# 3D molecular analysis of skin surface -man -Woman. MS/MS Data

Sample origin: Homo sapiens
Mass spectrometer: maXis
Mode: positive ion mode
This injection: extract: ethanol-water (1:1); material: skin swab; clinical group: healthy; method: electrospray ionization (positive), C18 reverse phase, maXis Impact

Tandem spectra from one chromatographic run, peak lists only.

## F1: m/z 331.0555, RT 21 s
strong (>30%): 331.0530
medium (5-30%): 106.0464 110.0720 110.1116 113.0704 122.0659 127.1079 132.1079 219.1763 238.0415 244.0602 244.1006 253.0771 289.9973

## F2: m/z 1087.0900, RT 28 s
strong (>30%): 922.0060 923.0078
medium (5-30%): 165.0575 175.1162 231.1530 233.1603 309.9093 545.9185 619.0560 789.9947 806.9036 836.0260 906.4413 924.0338

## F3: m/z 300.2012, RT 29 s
strong (>30%): 120.0886 131.0534 281.2538 283.1737 284.1844
medium (5-30%): 163.0338 222.0941 240.0354 257.0374 257.2486 257.2767 280.9995 285.2455 298.1261

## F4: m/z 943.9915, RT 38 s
strong (>30%): 115.0866 116.0707 190.1577 315.0805 870.4077 943.9848
medium (5-30%): 196.8596 293.0894 300.8501 434.2223 582.6400 642.1680 795.0532 801.1081

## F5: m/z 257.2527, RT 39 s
strong (>30%): 145.0501 160.1320 193.1219 215.1993 219.0214 224.0555 225.1381 239.1490 241.1556 255.2598
medium (5-30%): 149.0147 157.0445 219.2116

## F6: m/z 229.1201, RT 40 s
strong (>30%): 116.0751 118.0810 119.0896 132.0988 166.0920 173.1361 180.9926 183.1111 190.9901 196.0424 198.1209 227.0204 227.1134 229.1220

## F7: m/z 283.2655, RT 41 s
strong (>30%): 103.0735 132.0234 158.0113 179.0461 209.1816 221.0424 239.0497 242.9361 244.2282 249.0568 267.2411 281.0662 281.1203 283.2658

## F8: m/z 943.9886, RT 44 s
strong (>30%): 188.0751 315.0842 317.1222 355.0347 429.2399 504.8322 506.8822 655.1383 795.8225 806.9941 824.1517 856.9333 864.3244 867.3401

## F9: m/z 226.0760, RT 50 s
strong (>30%): 109.0950 118.0863 120.0821 123.0530 135.0267 137.1066 139.1414 141.9560 180.0596 189.0399 198.0903 206.9657 207.0528 209.1530

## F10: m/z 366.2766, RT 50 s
strong (>30%): 96.8819 97.1190 110.0178 145.0146 159.1065 160.1348 198.9455 205.1003 207.1031 232.1523 234.1887 237.0388 292.0991 301.0161

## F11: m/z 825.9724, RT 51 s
strong (>30%): 244.0573 267.0787 355.9167 436.7644 466.8958 467.9543 519.3467 590.9564 641.4427 787.8878
medium (5-30%): 488.9651 631.4219

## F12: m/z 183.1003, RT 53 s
strong (>30%): 155.0708 183.1023
medium (5-30%): 100.9929 110.9758 111.0954 123.0397 124.0499 130.0211 135.0636 138.1197 153.0527 167.1040 176.0576 181.0715

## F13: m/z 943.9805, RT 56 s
strong (>30%): 133.1049 316.9416 375.3640 383.1031 513.1203 630.9067 655.4594 661.9870 678.1934 719.4120 722.7038 794.4984 825.9697 831.9172

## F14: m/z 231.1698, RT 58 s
strong (>30%): 116.0700 119.0897 143.9571 183.1116 184.1135 211.1194 218.2348 229.1165 231.1689
medium (5-30%): 149.8591 164.9809 189.9591 202.9995 229.1553

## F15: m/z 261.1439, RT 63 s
strong (>30%): 113.0632 132.0989 179.0062 192.9977 195.8113 198.0230 200.2472 204.0841 213.0070 223.0412 244.1209 246.2790
medium (5-30%): 143.1035 245.1135

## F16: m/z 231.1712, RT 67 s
strong (>30%): 116.0720 118.0864 183.1135 184.1158 229.1123 231.1710
medium (5-30%): 131.0715 138.0892 145.9696 189.0315 191.0396 214.1527 229.1471 229.1874

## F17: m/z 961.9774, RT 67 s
strong (>30%): 278.0381 303.0563 347.7972 781.8043 959.9598
medium (5-30%): 249.0598 497.9606 591.9720 647.0437 706.6049 801.5587 830.7771 840.4737 845.1071

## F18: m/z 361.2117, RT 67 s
strong (>30%): 119.0852 132.0965 167.0706 181.0488 197.9529 213.0939 227.1313 241.1094 242.1271 244.8474 250.0785 318.3849 361.2100
medium (5-30%): 230.0770

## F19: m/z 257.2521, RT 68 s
strong (>30%): 122.1010 123.0220 133.0795 193.1192 212.0178 223.0558 239.1458 240.1524 255.2440 257.2505
medium (5-30%): 177.1127 222.0286

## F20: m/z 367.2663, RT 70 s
strong (>30%): 365.2639
medium (5-30%): 131.0692 142.1194 143.1271 160.1325 175.1477 215.1819 232.1560 233.1610 271.0280 278.9779 291.9763 321.1249 365.3488

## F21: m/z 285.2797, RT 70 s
strong (>30%): 133.0844 149.1290 164.9219 174.1535 183.1003 195.1711 223.0469 226.0678 226.0917 243.0166 243.2369 270.1115 283.1282
medium (5-30%): 184.1682

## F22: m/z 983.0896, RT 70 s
strong (>30%): 175.1134 195.0599 456.9212 920.3157 922.0132 946.5446
medium (5-30%): 225.1113 497.9827 526.4997 738.3876 767.8502 772.9540 837.1766 920.4244

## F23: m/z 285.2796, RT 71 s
strong (>30%): 116.0193 157.1369 167.1478 223.1154 225.0893 229.0459 239.0251 243.2278 251.1308 271.1986 283.1014 283.1541 283.1799 285.2784

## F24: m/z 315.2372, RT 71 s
strong (>30%): 168.9330 199.0071 207.0370 232.9689 253.1247 255.1106 279.1809 313.1935
medium (5-30%): 217.9877

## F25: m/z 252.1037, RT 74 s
strong (>30%): 103.0391 138.0519 149.0951 171.1310 193.0612 221.0394 224.0289 232.0798 237.0079 237.2163 238.0016 239.0343 250.1037 250.2108

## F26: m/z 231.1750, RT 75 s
strong (>30%): 93.0614 114.9479 115.9550 118.0856 119.0929 132.1039 141.9535 144.9927 182.9496 183.1143 185.1229 192.9949 229.1174 229.1618

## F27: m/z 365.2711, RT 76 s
strong (>30%): 160.1331 232.1543 365.2657
medium (5-30%): 102.1000 133.0842 161.1437 181.0435 196.8318 224.7832 233.1548 271.9464 278.9051 305.0345 320.1097

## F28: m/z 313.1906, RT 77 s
strong (>30%): 84.0800 102.0919 123.1479 128.8460 132.9947 244.1816 254.0216 272.2517 277.1729 311.1649

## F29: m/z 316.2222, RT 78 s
strong (>30%): 115.9593 157.0821 161.1361 162.1025 171.0894 183.0924 227.0317 246.9790 280.1362 285.9046 297.9028 298.1777 298.9789 316.2238

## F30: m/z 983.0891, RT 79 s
strong (>30%): 165.0652 343.1148 456.8876 629.8724 691.4000 714.8394 801.7171 875.3471 892.9810 901.4216 922.0190 922.9085 923.0052 970.7854

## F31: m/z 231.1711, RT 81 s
strong (>30%): 165.0473 183.1103 190.9669 229.1562 231.1698
medium (5-30%): 132.0988 181.0622 183.9874 185.0444 191.9683 208.9801 211.1087 211.1665 212.0784

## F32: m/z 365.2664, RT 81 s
strong (>30%): 365.2649
medium (5-30%): 102.0898 107.0736 124.1104 131.0009 160.1310 161.1360 188.9248 232.1501 245.0935 254.8119 267.1532 325.8857 363.0968

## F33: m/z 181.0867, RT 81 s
strong (>30%): 97.9680 120.1103 124.0505 129.1104 139.0028 140.0371 140.9759 141.9596 181.0842
medium (5-30%): 133.0497

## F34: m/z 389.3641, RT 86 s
strong (>30%): 129.0607 146.9716 149.0222 160.1299 233.9541 257.9698 277.1000 279.1544 352.9566 369.2011 372.1743 386.8828 387.2446
medium (5-30%): 371.3302

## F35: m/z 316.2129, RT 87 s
strong (>30%): 195.0184 263.2287 286.2983 316.2172
medium (5-30%): 102.0899 130.9964 149.0610 203.9504 218.0230 238.9574 259.0224 273.0238 301.2749

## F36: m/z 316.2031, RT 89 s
strong (>30%): 140.1454 145.0550 161.0956 167.1401 176.0893 180.0754 198.9987 226.9934 237.0202 237.1887 258.1456 281.2396 297.2504 299.2747

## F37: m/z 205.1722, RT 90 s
strong (>30%): 116.9299 124.1104 129.1136 133.0314 152.1357 161.0072 170.0081 181.1881 199.1952 203.0220 203.0587 203.0901 203.1185
medium (5-30%): 188.0642

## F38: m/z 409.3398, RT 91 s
strong (>30%): 152.9590 160.1283 200.1653 206.0816 211.0826 269.1312 276.2292 295.8555 310.0247 319.0101 321.0572 337.0554 351.2796 407.3160

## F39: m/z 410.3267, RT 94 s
strong (>30%): 161.1512 181.0782 218.1703 287.0867 311.2805 336.0260 348.9190 349.1755 349.2722 350.0462 373.2500
medium (5-30%): 219.1204 248.0340

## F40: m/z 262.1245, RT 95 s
strong (>30%): 114.0683 135.0797 138.1687 146.0971 149.1314 174.9921 188.0753 223.0499
medium (5-30%): 96.9405 175.0213 187.0802

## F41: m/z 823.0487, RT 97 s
strong (>30%): 291.1236 537.0227 578.8467 616.5332 633.6287 639.8304 697.8405 711.3477 729.2290 751.3908 770.4889 791.0016 821.0352
medium (5-30%): 785.1077

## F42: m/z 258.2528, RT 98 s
strong (>30%): 105.9747 111.8623 115.0930 140.0512 146.1211 153.9946 163.9752 191.0149 197.0775 229.1181 236.9589 239.1476 240.1524 254.8659

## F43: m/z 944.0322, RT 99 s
strong (>30%): 217.1043 368.9105 445.1554 560.2678 590.8979 612.6456 655.8873 691.9180 750.5892 765.4979 784.0264 789.6534 817.1737 823.4320

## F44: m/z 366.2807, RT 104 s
strong (>30%): 102.8554 157.1994 160.1350 161.1386 204.9577 205.0375 230.9020 231.0865 232.1562 249.1613 285.0135 287.0835 305.6778 364.7788

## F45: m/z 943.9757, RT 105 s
strong (>30%): 298.8789 400.8556 423.4459 428.1478 443.3055 517.1534 683.0161 700.4504 728.9925 801.7843 822.9293 824.4429 876.2300 919.0489

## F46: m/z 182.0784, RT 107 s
strong (>30%): 97.9706 107.0530 114.9563 123.0793 125.0614 129.9370 137.0598 139.9617 141.9608 143.9569 146.9980 163.0717 165.0913 182.0784

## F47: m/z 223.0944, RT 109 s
strong (>30%): 97.9700 130.0528 133.0658 141.9583 193.1193 195.0879 205.1259 207.0514 223.0910
medium (5-30%): 86.0955 117.8680 133.0360 164.9962

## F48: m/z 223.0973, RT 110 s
strong (>30%): 223.0938
medium (5-30%): 122.9492 123.0441 123.1191 141.9546 152.9665 167.1066 178.0515 184.0684 191.0947 195.1295 202.1213 205.9332 207.1401

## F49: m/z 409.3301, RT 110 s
strong (>30%): 142.1299 143.1225 195.0683 218.1721 221.0601 225.1114 245.0436 276.2227 294.0510 340.2012 348.1202 349.0491 364.9763
medium (5-30%): 213.8325

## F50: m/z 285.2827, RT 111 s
strong (>30%): 98.9771 99.9994 102.9442 103.0755 152.0424 159.9836 176.9618 177.1127 197.0775 223.1189 225.1117 225.2159 226.0739 242.0466

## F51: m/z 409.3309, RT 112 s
strong (>30%): 409.3260
medium (5-30%): 120.0842 127.1057 128.9860 142.1207 142.9796 160.1321 200.1598 218.1817 219.1779 245.0748 276.2212 290.2820 293.0281

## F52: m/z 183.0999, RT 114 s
strong (>30%): 95.0842 97.9656 109.0679 124.0572 141.9564 149.0294 155.0360 155.0757 159.9722 164.0593 166.0957 167.0320 181.0675 183.1012

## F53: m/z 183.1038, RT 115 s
strong (>30%): 115.0524 137.0925 141.9575 153.0600 183.1023
medium (5-30%): 97.9798 123.0772 136.0761 138.0752 139.9617 165.0879 167.0732

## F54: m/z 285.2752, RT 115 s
strong (>30%): 156.0735 189.0343 223.0945 224.0914 229.0859 233.1208 243.0602 283.1562 285.2714
medium (5-30%): 111.1163 127.8472 236.9957 265.2538 283.2825

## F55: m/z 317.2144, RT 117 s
strong (>30%): 99.0445 113.9833 115.9100 159.0611 200.9404 204.2375 212.1538 215.0973 216.1318 228.9736 232.0100 242.1550 311.1752 317.2101

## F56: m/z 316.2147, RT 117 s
strong (>30%): 195.1045 316.2105
medium (5-30%): 109.0638 160.1372 173.1283 175.0951 190.0068 196.9937 217.1247 255.1233 279.1277 280.2360 281.2496 283.8857

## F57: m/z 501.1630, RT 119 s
strong (>30%): 240.0970 243.1377 256.1288 281.1262 297.1646 317.0831 360.0204 369.1130 399.2475 461.0827 473.0951 498.2361 499.2272 501.1585

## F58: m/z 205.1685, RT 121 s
strong (>30%): 110.0992 112.0708 114.0854 120.1047 129.1178 133.0635 138.1190 141.1367 142.1291 167.1385 180.0512 182.0652 185.1121 199.1813

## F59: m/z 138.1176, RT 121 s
strong (>30%): 102.0919 121.0413 121.9692 135.1029 136.0692 136.0971
medium (5-30%): 110.9654 120.9953

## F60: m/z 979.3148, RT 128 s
strong (>30%): 302.8311 347.1443 454.0883 456.2961 501.1543 502.1603 713.0947 743.0728 828.0636 898.5551 934.0167 961.9256 975.0925 976.0994

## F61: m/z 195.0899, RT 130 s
strong (>30%): 195.0872
medium (5-30%): 110.0343 119.0092 133.9602 138.0658 139.0778 153.0082 154.0315 154.9789 172.0406
weak (<5%): 151.0599

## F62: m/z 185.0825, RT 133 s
strong (>30%): 124.0571 125.1055 128.9498 140.1454 144.9615 154.0612 164.1255 165.0932 168.0804 168.1165 169.0881 170.0677 183.1030 185.0802

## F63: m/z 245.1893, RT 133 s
strong (>30%): 107.0879 120.0776 149.0949 155.0706 179.0699 194.0273 207.1314 211.0594 224.0615 227.1582 228.1070 229.1241 243.1239 245.1858

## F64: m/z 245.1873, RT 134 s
strong (>30%): 114.0545 115.0374 125.0610 132.1065 133.9509 136.0644 139.0778 153.0961 154.9640 180.0191 197.1310 228.0528 228.1071 245.1855

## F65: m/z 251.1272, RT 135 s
strong (>30%): 125.1567 191.0615 222.0314 225.0753 229.0757 232.0734 245.1773 249.1853
medium (5-30%): 169.0880 217.1919

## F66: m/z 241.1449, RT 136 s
strong (>30%): 98.9770 119.0200 121.0608 123.0792 135.1120 147.9937 165.0880 179.0672 181.0834 189.1408 197.1287 201.0333 207.1342 221.1161

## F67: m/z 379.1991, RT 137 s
strong (>30%): 97.0267 120.0797 121.0455 155.0804 207.0565 208.0976 245.1243 255.0721 302.8274 337.1953 355.7207 366.2544 369.2923 370.1992

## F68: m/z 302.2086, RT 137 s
strong (>30%): 129.1035 174.0668 193.0444 227.1221 239.0648 244.1594 250.1443 259.0646 264.0750 268.0669 277.0896 283.1749 302.2066
medium (5-30%): 123.0836

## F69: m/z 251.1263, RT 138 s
strong (>30%): 87.0861 119.0830 160.9464 165.0547 191.1165 192.0779 211.0477 219.0524 221.0303 229.0727 232.0825
medium (5-30%): 193.0840 236.0711

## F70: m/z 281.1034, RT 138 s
strong (>30%): 130.0504 139.0378 160.9868 177.0490 178.1204 180.1420 210.0370 213.1635 221.0758 234.1537 241.0628 249.2104 265.1664 279.1039

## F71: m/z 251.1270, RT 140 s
strong (>30%): 251.1264
medium (5-30%): 110.9778 115.9528 125.8836 130.8323 132.9831 182.0838 191.0863 192.9698 208.0575 211.1027 224.1479 230.0226 233.0477

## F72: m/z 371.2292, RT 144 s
strong (>30%): 133.0862 177.1165 371.2304
medium (5-30%): 137.1110 149.0585 150.9010 177.1444 265.1773 272.1299 283.1758 309.1492 325.1170 349.9418 358.9636

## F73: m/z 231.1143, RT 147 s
strong (>30%): 111.0846 111.1056 111.1224 115.0415 139.1149 146.0054 170.0726 183.0897 190.9686 210.9030 213.0093 218.1077 229.0002 229.1038

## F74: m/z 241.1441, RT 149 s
strong (>30%): 109.1009 113.0544 156.1005 184.1301 196.0809 203.1243 205.2166 205.9727 207.1336 222.0934 225.0811 226.1512 227.1279 239.1255

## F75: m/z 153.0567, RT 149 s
strong (>30%): 93.0384 110.0342 123.0262 125.0623 134.0591 136.1340 153.0558
medium (5-30%): 113.9619 125.1076

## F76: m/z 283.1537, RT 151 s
strong (>30%): 283.1533
medium (5-30%): 125.0614 132.0850 138.0307 175.0345 179.1073 180.0086 211.0363 221.0334 223.0974 233.0660 259.0639 264.0852 281.1355

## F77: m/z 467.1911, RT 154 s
strong (>30%): 467.1873
medium (5-30%): 95.0821 139.0848 150.0587 179.0858 204.0951 358.2286 389.7333 395.2489 423.1097 425.0359 458.0873 458.2236 465.1898

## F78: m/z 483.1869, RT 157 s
strong (>30%): 483.1865
medium (5-30%): 137.0618 195.0959 196.1064 225.0875 264.1370 266.0873 267.1638 297.1096 301.0365 309.1068 315.1308 445.4953 475.2313

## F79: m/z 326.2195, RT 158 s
strong (>30%): 326.2165
medium (5-30%): 89.0583 133.0874 147.0437 160.0639 173.2223 175.0422 177.1125 213.0937 215.2021 242.0092 243.0474 281.1124 285.2776

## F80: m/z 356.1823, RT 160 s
strong (>30%): 109.1052 123.0395 133.0863 166.0892 222.0136 261.1081 280.1290 305.1764 306.9799 308.1281 337.1537 339.2178 353.3075 354.1384

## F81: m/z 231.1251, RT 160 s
strong (>30%): 157.0898 231.1231
medium (5-30%): 107.0446 125.0587 144.9494 151.1087 158.0886 167.1049 185.1145 191.9730 196.1424 213.1140 215.0328 229.0907

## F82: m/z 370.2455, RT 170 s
strong (>30%): 115.0737 171.1178 173.1073 213.1665 265.1585 299.1025 323.0750 370.2410
medium (5-30%): 114.0938 173.9776 184.1385 311.1505 313.1722 338.6722

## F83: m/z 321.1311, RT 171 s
strong (>30%): 103.0552 121.1025 181.0514 188.1242 228.9705 244.0788 258.0783 259.0223 285.2486 306.1266 307.0709 319.0955 319.1646 321.1314

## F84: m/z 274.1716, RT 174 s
strong (>30%): 110.0970 124.0770 133.0867 134.9224 151.1064 155.1059 188.0722 199.1230 210.0054 217.1334 221.1322 253.0643 262.0545 263.0670

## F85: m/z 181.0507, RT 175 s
strong (>30%): 181.0471
medium (5-30%): 95.0123 97.9679 108.0229 111.0932 123.0097 124.0504 125.0588 141.9569 142.9557 155.1053 179.1045

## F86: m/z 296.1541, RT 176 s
strong (>30%): 261.0857 263.0703 279.1353 294.2475 296.1519
medium (5-30%): 142.1255 188.1104 192.0862 193.0334 199.0644 235.0724 245.1556 281.1827 294.1378

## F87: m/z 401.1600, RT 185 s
strong (>30%): 167.0660 176.0522 217.0866 229.0669 232.0888 247.0958 278.0846 281.0760 311.1018 356.1115 371.1451 373.0846 383.1478 399.2060

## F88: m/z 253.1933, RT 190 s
strong (>30%): 147.1209 154.9812 155.0779 172.1004 201.0953 206.0871 207.1025 208.0889 215.0970 217.1302 227.0683 233.0357 233.1113 249.0595

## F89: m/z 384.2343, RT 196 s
strong (>30%): 133.0879 155.0976 177.1125 221.1389 243.1486 384.2374
medium (5-30%): 124.0814 137.0644 199.1196 210.1092 239.1348 265.1606 327.2084 343.1106

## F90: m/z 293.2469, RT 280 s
strong (>30%): 160.1337 211.0755 212.0812
medium (5-30%): 81.0851 112.1128 140.0606 161.1385 163.1454 168.0623 183.1030 236.0162 262.0836 277.2058 283.1852

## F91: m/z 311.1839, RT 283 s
strong (>30%): 311.1812
medium (5-30%): 191.1388 201.0055 207.1546 211.0597 219.0175 229.7453 248.1125 275.1920 288.2447 292.9295 293.2123 309.1606 309.1847
